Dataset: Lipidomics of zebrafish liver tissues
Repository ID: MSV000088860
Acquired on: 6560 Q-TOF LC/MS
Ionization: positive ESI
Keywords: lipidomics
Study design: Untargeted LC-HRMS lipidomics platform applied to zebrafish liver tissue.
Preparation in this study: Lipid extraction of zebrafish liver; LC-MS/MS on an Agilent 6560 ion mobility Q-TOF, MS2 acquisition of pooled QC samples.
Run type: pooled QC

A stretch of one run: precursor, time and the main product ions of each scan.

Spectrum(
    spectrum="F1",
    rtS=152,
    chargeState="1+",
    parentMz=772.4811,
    peaks=[(398.245, 100), (604.288, 63), (213.136, 30), (634.137, 22), (289.129, 5)]
)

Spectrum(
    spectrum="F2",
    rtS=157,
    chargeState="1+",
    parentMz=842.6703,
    peaks=[(377.301, 100), (359.286, 65), (430.345, 36), (358.279, 13), (378.296, 11), (429.135, 10), (549.229, 10), (825.634, 9), (395.313, 7), (703.278, 6)]
)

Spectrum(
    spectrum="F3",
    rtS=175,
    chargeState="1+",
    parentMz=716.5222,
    peaks=[(101.060, 100), (225.128, 29), (159.118, 19), (99.044, 13), (493.276, 10)]
)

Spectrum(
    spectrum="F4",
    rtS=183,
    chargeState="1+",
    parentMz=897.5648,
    peaks=[(897.552, 100), (153.090, 26), (503.315, 14), (662.133, 13), (415.229, 10), (481.210, 9), (459.172, 8), (800.507, 6), (475.159, 6)]
)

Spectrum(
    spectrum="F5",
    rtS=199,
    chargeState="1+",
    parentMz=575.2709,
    peaks=[(80.055, 100), (113.050, 94), (121.099, 33), (283.176, 20), (89.061, 17), (291.234, 9)]
)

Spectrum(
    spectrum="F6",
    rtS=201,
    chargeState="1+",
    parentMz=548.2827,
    peaks=[(505.225, 100), (117.089, 43), (177.111, 41)]
)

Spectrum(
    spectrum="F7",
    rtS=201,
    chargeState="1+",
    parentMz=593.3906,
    peaks=[(593.387, 100), (87.044, 39), (86.095, 13), (253.193, 11), (521.337, 6), (534.265, 6), (146.987, 4)]
)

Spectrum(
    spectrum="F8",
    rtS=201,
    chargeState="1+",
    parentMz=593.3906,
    peaks=[(593.388, 100), (87.044, 22), (233.170, 9), (60.053, 9), (402.305, 8), (511.222, 4), (413.096, 4)]
)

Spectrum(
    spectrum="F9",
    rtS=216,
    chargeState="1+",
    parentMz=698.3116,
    peaks=[(104.107, 100), (179.983, 30), (535.174, 26), (184.072, 15), (534.288, 12), (459.251, 9), (357.302, 7), (475.220, 5)]
)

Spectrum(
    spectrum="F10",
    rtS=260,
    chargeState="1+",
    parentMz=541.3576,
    peaks=[(541.350, 100), (87.043, 15), (311.120, 10), (74.071, 7), (507.304, 6)]
)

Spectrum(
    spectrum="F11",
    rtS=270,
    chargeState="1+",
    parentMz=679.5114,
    peaks=[(402.293, 100), (199.134, 86), (185.074, 76), (608.432, 71), (369.099, 50)]
)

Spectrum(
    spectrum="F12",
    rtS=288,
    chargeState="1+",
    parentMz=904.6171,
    peaks=[(184.073, 100), (595.355, 28), (177.112, 21), (117.090, 20), (626.518, 16), (341.336, 14), (644.535, 7), (887.667, 6), (89.064, 5), (845.476, 4)]
)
